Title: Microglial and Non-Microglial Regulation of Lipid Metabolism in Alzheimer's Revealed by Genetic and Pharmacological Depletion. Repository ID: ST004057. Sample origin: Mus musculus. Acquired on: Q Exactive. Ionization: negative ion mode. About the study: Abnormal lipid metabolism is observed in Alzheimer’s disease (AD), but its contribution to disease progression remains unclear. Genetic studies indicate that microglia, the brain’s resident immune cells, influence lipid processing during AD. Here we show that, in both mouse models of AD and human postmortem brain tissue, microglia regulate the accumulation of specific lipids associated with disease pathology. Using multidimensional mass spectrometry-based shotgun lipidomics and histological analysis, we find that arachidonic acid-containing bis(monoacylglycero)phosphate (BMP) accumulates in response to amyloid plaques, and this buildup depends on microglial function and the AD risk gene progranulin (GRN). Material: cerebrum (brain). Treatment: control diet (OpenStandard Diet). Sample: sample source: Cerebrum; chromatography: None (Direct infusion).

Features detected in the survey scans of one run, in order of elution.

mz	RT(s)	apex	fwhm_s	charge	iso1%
663.285	115	1.3e4	7	-	-
616.379	115	1.0e4	4	-	-
764.521	115	1.0e4	4	-	-
620.960	115	1.4e4	4	-	-
555.388	115	1.3e4	7	-	-
768.439	116	1.5e4	4	-	-
585.398	116	1.3e4	4	-	-
681.441	116	1.2e4	4	-	-
792.543	118	1.9e4	4	-	-
611.451	118	1.7e4	3	-	-
919.941	118	1.3e4	4	-	-
651.443	121	2.0e4	14	-	-
677.949	121	1.6e4	5	-	-
634.335	121	1.1e4	4	-	-
866.923	121	2.1e4	14	-	-
673.392	121	2.0e4	7	-	-
660.551	121	1.8e4	12	-	-
980.935	121	1.8e4	12	-	-
744.553	121	1.8e4	10	-	-
555.227	121	1.8e4	15	-	-
760.901	121	1.7e4	5	-	-
895.894	121	1.7e4	3	-	-
804.953	121	1.6e4	6	-	-
804.516	121	1.5e4	4	-	-
646.412	121	1.2e4	3	-	-
988.929	122	2.0e4	9	-	-
761.515	122	1.9e4	13	-	-
884.928	122	1.7e4	15	-	-
581.293	122	1.6e4	14	-	-
573.290	122	1.6e4	19	-	-
620.960	122	1.6e4	13	-	-
556.965	122	1.6e4	10	-	-
817.578	122	1.5e4	6	-	-
610.281	122	1.5e4	11	-	-
769.532	122	1.4e4	7	-	-
744.905	122	1.8e4	7	-	-
819.947	123	2.0e4	8	-	-
559.274	123	1.8e4	36	-	-
829.399	123	1.6e4	7	-	-
681.529	123	1.5e4	9	-	-
617.301	123	1.1e4	4	-	-
884.425	124	2.2e4	16	-	-
838.937	124	1.9e4	10	-	-
701.439	124	1.8e4	23	-	-
984.812	124	1.8e4	5	-	-
844.641	124	1.7e4	10	-	-
919.941	124	1.7e4	9	-	-
822.926	124	1.7e4	14	-	-
627.912	124	1.6e4	4	-	-
590.969	124	1.6e4	5	-	-
858.429	124	1.6e4	7	-	-
620.864	124	1.5e4	4	-	-
906.632	124	1.5e4	4	-	-
599.254	124	1.5e4	4	-	-
802.957	124	1.4e4	15	-	-
592.966	124	2.3e4	12	-	-
738.959	124	2.0e4	33	-	-
794.895	124	2.0e4	12	-	-
621.287	124	1.9e4	13	-	-
585.326	124	1.8e4	14	-	-
943.926	124	1.8e4	14	-	-
575.233	124	1.7e4	12	-	-
816.529	124	1.7e4	9	-	-
672.879	124	1.7e4	5	-	-
704.959	124	1.6e4	17	2	113
888.556	124	1.5e4	7	-	-
612.914	124	1.4e4	6	-	-
858.468	124	1.2e4	5	-	-
834.429	126	2.0e4	13	-	-
951.423	126	1.5e4	5	-	-
711.435	126	2.0e4	15	-	-
568.967	126	1.7e4	8	-	-
556.948	126	1.6e4	5	-	-
661.381	126	1.5e4	5	-	-
806.496	126	1.3e4	5	-	-
554.952	127	1.5e4	3	-	-
751.940	128	1.1e4	2	-	-
681.958	128	2.0e4	15	-	-
910.891	128	1.9e4	8	-	-
577.955	128	1.6e4	5	-	-
695.544	128	1.6e4	4	-	-
685.500	128	1.4e4	4	-	-
661.544	128	1.4e4	5	-	-
746.947	128	1.3e4	6	-	-
611.451	128	1.3e4	9	-	-
902.951	128	1.3e4	3	-	-
612.097	128	1.2e4	6	-	-
567.461	130	1.6e4	18	-	-
583.419	130	1.4e4	5	-	-
974.828	130	1.3e4	3	-	-
896.979	130	1.3e4	6	-	-
583.331	130	2.0e4	26	-	-
750.417	130	1.8e4	5	-	-
805.577	130	1.7e4	6	-	-
586.973	130	1.3e4	6	-	-
621.354	130	1.3e4	5	-	-
804.515	130	1.3e4	7	-	-
591.461	130	1.1e4	3	-	-
901.426	131	1.7e4	8	-	-
664.346	131	1.7e4	14	-	-
810.898	131	1.6e4	5	-	-
819.947	131	1.4e4	9	-	-
840.529	131	1.4e4	4	-	-
716.521	131	1.4e4	6	-	-
960.426	131	1.4e4	7	-	-
934.423	131	1.3e4	12	-	-
570.408	131	1.2e4	3	-	-
631.370	132	2.0e4	3	-	-
617.300	132	1.2e4	5	-	-
587.970	132	1.1e4	3	-	-
627.357	132	1.0e4	6	-	-
556.948	133	1.1e4	4	-	-
701.944	134	1.4e4	2	-	-
659.440	134	1.3e4	7	-	-
603.250	134	1.1e4	7	-	-
962.387	135	1.3e4	9	-	-
912.391	135	1.2e4	4	-	-
829.398	135	1.1e4	4	-	-
936.839	135	2.1e4	5	-	-
749.408	135	1.7e4	5	-	-
581.513	135	1.6e4	6	-	-
943.927	135	1.4e4	8	-	-
806.495	135	1.4e4	5	-	-
575.269	135	1.4e4	8	-	-
812.397	135	1.3e4	5	-	-
858.469	135	1.2e4	4	-	-
840.564	135	1.2e4	5	-	-
685.501	135	1.2e4	5	-	-
623.435	135	1.2e4	8	-	-
681.958	135	1.2e4	4	-	-
961.936	136	1.3e4	5	-	-
953.941	136	1.2e4	4	-	-
861.943	136	1.3e4	8	-	-
729.526	136	9.5e3	6	-	-
711.435	138	2.2e4	7	-	-
771.392	138	1.7e4	7	-	-
694.910	138	1.7e4	9	-	-
804.953	138	1.5e4	8	-	-
840.529	138	1.5e4	4	-	-
765.308	138	1.4e4	5	-	-
650.401	138	1.2e4	7	-	-
600.382	138	2.1e4	8	-	-
827.899	138	1.5e4	10	-	-
573.290	138	1.5e4	8	-	-
716.522	138	1.4e4	4	-	-
818.434	139	2.3e4	6	-	-
778.557	139	2.1e4	13	-	-
768.430	139	2.1e4	6	-	-
750.418	139	2.0e4	4	-	-
817.578	139	1.9e4	12	-	-
591.461	139	1.8e4	5	-	-
820.511	139	1.8e4	8	-	-
777.441	139	1.8e4	3	-	-
619.414	139	1.7e4	9	-	-
808.548	139	1.6e4	8	-	-
634.336	139	1.6e4	17	-	-
863.563	139	1.5e4	5	-	-
878.602	139	1.5e4	4	-	-
888.556	139	1.3e4	5	-	-
920.922	139	1.2e4	4	-	-
868.431	139	1.2e4	4	-	-
728.376	140	1.4e4	10	-	-
821.855	140	1.3e4	6	-	-
798.536	140	1.1e4	5	-	-
644.913	141	1.6e4	5	-	-
553.185	141	1.2e4	8	-	-
854.932	141	9.8e3	2	-	-
958.423	143	1.5e4	4	-	-
927.889	143	1.1e4	5	-	-
802.957	143	1.0e4	5	-	-
661.428	143	1.2e4	5	-	-
661.382	143	1.1e4	4	-	-
620.960	143	9.8e3	3	-	-
629.352	143	8.8e3	10	-	-
585.326	144	1.4e4	8	-	-
845.896	144	1.1e4	5	-	-
621.354	144	1.0e4	5	-	-
792.544	144	1.9e4	4	-	-
603.250	144	1.6e4	4	-	-
977.884	144	1.5e4	3	1	75
751.436	144	1.5e4	5	-	-
622.956	144	1.5e4	5	-	-
606.888	144	1.4e4	4	-	-
581.432	144	1.3e4	4	-	-
604.966	144	1.3e4	5	-	-
940.946	144	1.3e4	4	-	-
569.440	144	1.2e4	3	-	-
688.390	144	1.1e4	4	-	-
617.300	144	9.4e3	5	-	-
749.408	145	1.1e4	6	-	-
657.532	146	1.1e4	4	-	-
577.261	149	2.2e4	14	-	-
793.937	149	2.0e4	14	-	-
893.931	149	1.8e4	32	-	-
742.955	149	1.8e4	4	-	-
902.951	149	1.7e4	13	-	-
943.927	149	1.7e4	6	-	-
928.890	149	1.6e4	8	-	-
637.612	149	1.6e4	3	-	-
806.496	149	1.5e4	3	-	-
753.955	149	1.4e4	13	-	-
685.448	149	1.2e4	5	-	-
656.444	150	2.2e4	6	2	112
664.347	150	2.2e4	14	-	-
609.287	150	2.2e4	16	-	-
607.456	150	2.1e4	5	-	-
643.947	150	2.0e4	15	-	-
961.937	150	2.0e4	7	-	-
751.546	150	1.9e4	5	-	-
927.934	150	1.9e4	8	-	-
834.620	150	1.9e4	8	-	-
642.961	150	1.8e4	14	-	-
861.943	150	1.7e4	7	-	-
588.954	150	1.6e4	9	-	-
862.651	150	1.6e4	3	-	-
661.905	150	1.3e4	4	-	-
842.949	150	1.3e4	9	-	-
631.331	150	1.3e4	12	-	-
700.526	150	1.2e4	8	-	-
608.941	150	1.1e4	5	-	-
825.546	150	2.3e4	15	-	-
840.529	150	2.2e4	10	-	-
827.456	150	2.1e4	6	-	-
681.472	150	2.0e4	5	-	-
647.348	150	2.0e4	23	-	-
567.461	150	1.9e4	7	-	-
722.451	150	1.9e4	16	-	-
716.521	150	1.8e4	8	-	-
908.426	150	1.8e4	4	-	-
573.290	150	1.7e4	12	-	-
585.326	150	1.7e4	29	-	-
778.573	150	1.7e4	3	-	-
769.500	150	1.7e4	4	-	-
817.577	150	1.7e4	7	-	-
844.560	150	1.6e4	15	-	-
766.413	150	1.5e4	4	-	-
569.441	150	1.5e4	9	-	-
918.945	150	1.5e4	13	-	-
809.515	150	1.5e4	3	-	-
735.400	150	1.5e4	8	-	-
765.308	150	1.5e4	6	-	-
954.923	150	1.5e4	5	-	-
575.269	150	1.4e4	15	-	-
851.429	150	1.4e4	5	-	-
626.967	150	1.4e4	4	-	-
567.444	150	1.4e4	4	-	-
833.551	150	1.4e4	4	-	-
798.535	150	1.3e4	7	-	-
575.442	151	2.1e4	32	-	-
786.392	151	2.0e4	9	-	-
659.402	151	1.9e4	6	-	-
620.864	151	1.8e4	11	-	-
906.632	151	1.7e4	13	-	-
615.337	151	1.4e4	8	-	-
573.275	151	1.4e4	4	-	-
720.401	151	1.4e4	6	-	-
779.425	152	1.2e4	6	-	-
862.606	153	1.4e4	10	-	-
604.965	153	1.1e4	5	-	-
617.402	154	2.2e4	8	-	-
567.444	154	1.6e4	29	-	-
892.945	154	1.3e4	3	-	-
701.440	154	1.2e4	5	2	98
750.418	154	2.2e4	14	-	-
611.451	154	2.1e4	16	-	-
808.548	154	1.8e4	10	-	-
896.980	154	1.7e4	8	-	-
718.441	154	1.6e4	4	-	-
778.574	154	1.6e4	3	-	-
581.432	154	1.6e4	7	-	-
866.503	154	1.6e4	15	-	-
688.948	154	1.6e4	4	-	-
574.974	154	1.6e4	22	-	-
749.993	154	1.4e4	3	-	-
814.558	154	1.4e4	14	-	-
766.413	154	1.4e4	3	-	-
702.963	155	9.7e3	4	-	-
615.409	155	9.7e3	4	-	-
561.217	158	1.9e4	49	-	-
797.531	158	1.9e4	5	-	-
940.827	158	1.6e4	21	-	-
633.324	158	1.6e4	19	-	-
615.336	158	1.5e4	13	-	-
809.515	158	1.5e4	6	-	-
982.840	158	1.4e4	4	-	-
607.456	158	1.4e4	5	-	-
770.525	158	1.4e4	3	-	-
948.859	158	1.4e4	8	-	-
631.370	158	1.3e4	4	-	-
784.547	158	1.3e4	14	-	-
862.652	158	1.3e4	8	-	-
683.936	158	1.3e4	5	-	-
643.553	158	1.2e4	4	-	-
725.440	158	1.2e4	4	-	-
880.943	158	2.2e4	4	-	-
738.505	158	2.1e4	4	-	-
670.957	158	1.9e4	6	-	-
768.429	158	1.9e4	23	-	-
604.324	158	1.7e4	8	-	-
595.492	158	1.7e4	16	-	-
769.500	158	1.7e4	4	-	-
978.886	158	1.6e4	7	-	-
702.514	158	1.5e4	7	-	-
812.540	158	1.5e4	9	-	-
765.525	158	1.4e4	4	-	-
853.844	159	2.0e4	14	-	-
777.440	159	1.4e4	8	-	-
574.331	159	1.3e4	8	-	-
665.570	159	1.2e4	6	-	-
688.947	160	1.3e4	3	-	-
843.934	160	1.4e4	16	-	-
745.904	161	2.0e4	4	-	-
661.544	161	1.8e4	15	-	-
916.920	161	1.7e4	7	-	-
967.922	161	1.6e4	6	-	-
824.959	161	1.6e4	7	-	-
840.953	161	1.5e4	9	-	-
688.390	161	1.3e4	5	-	-
738.958	161	1.2e4	13	-	-
553.185	161	1.2e4	3	-	-
552.191	162	1.0e4	4	-	-
612.097	163	8.3e3	6	-	-
806.545	164	1.2e4	3	-	-
581.273	164	1.1e4	5	-	-
918.946	164	1.0e4	6	-	-
973.835	164	1.0e4	4	-	-
886.605	164	9.9e3	6	-	-
635.448	164	1.5e4	8	-	-
622.956	164	1.1e4	9	-	-
775.437	165	1.3e4	5	-	-
833.551	165	1.2e4	16	-	-
749.530	165	1.6e4	5	-	-
928.890	165	1.2e4	5	-	-
727.444	165	1.2e4	3	-	-
890.950	165	1.1e4	7	-	-
689.386	165	1.0e4	9	-	-
902.951	167	1.6e4	17	-	-
982.840	167	1.2e4	4	-	-
571.383	167	1.1e4	5	-	-
854.495	167	9.7e3	5	-	-
607.456	167	2.2e4	7	-	-
634.336	167	2.1e4	10	-	-
861.943	167	2.0e4	6	-	-
920.941	167	1.9e4	10	-	-
770.526	167	1.8e4	12	-	-
573.289	167	1.8e4	9	-	-
585.398	167	1.7e4	30	-	-
742.955	167	1.6e4	5	-	-
821.854	167	1.6e4	17	-	-
806.931	167	1.6e4	5	-	-
802.957	167	1.6e4	6	-	-
699.493	167	1.5e4	6	-	-
727.546	167	1.5e4	5	-	-
894.888	167	1.5e4	8	-	-
552.425	167	1.3e4	17	-	-
689.459	167	1.3e4	7	-	-
577.372	167	1.2e4	3	-	-
552.271	167	1.2e4	8	-	-
630.265	167	1.2e4	7	-	-
754.573	167	1.1e4	6	-	-
888.934	167	1.1e4	5	-	-
862.606	168	1.3e4	3	-	-
620.864	168	1.2e4	5	-	-
665.570	168	1.2e4	3	-	-
572.959	168	1.0e4	8	-	-
792.438	172	1.8e4	13	-	-
559.471	172	1.1e4	14	-	-
619.915	172	2.3e4	13	-	-
814.558	172	1.9e4	3	-	-
643.552	172	1.9e4	12	-	-
780.516	172	1.9e4	4	-	-
691.526	172	1.8e4	30	-	-
917.925	172	1.7e4	26	-	-
585.471	172	1.7e4	4	-	-
844.560	172	1.5e4	5	-	-
742.955	172	1.5e4	3	-	-
727.546	172	1.5e4	8	-	-
654.946	172	1.5e4	3	-	-
665.570	172	1.5e4	11	-	-
765.566	172	1.4e4	4	-	-
745.904	172	1.4e4	13	-	-
588.954	172	1.3e4	7	-	-
769.500	172	1.3e4	32	-	-
821.514	172	1.3e4	7	-	-
860.635	172	1.3e4	3	-	-
674.967	172	1.2e4	5	-	-
918.945	172	1.2e4	6	-	-
797.546	172	1.1e4	4	-	-
834.619	173	1.9e4	8	-	-
659.402	173	1.8e4	7	-	-
790.551	173	1.8e4	9	-	-
853.844	173	1.8e4	12	-	-
872.839	173	1.6e4	3	-	-
598.358	173	1.6e4	8	-	-
604.324	173	1.6e4	9	-	-
790.956	173	1.5e4	9	-	-
809.515	173	1.4e4	9	-	-
765.308	173	1.4e4	24	-	-
595.565	173	1.4e4	7	-	-
844.641	173	1.3e4	5	-	-
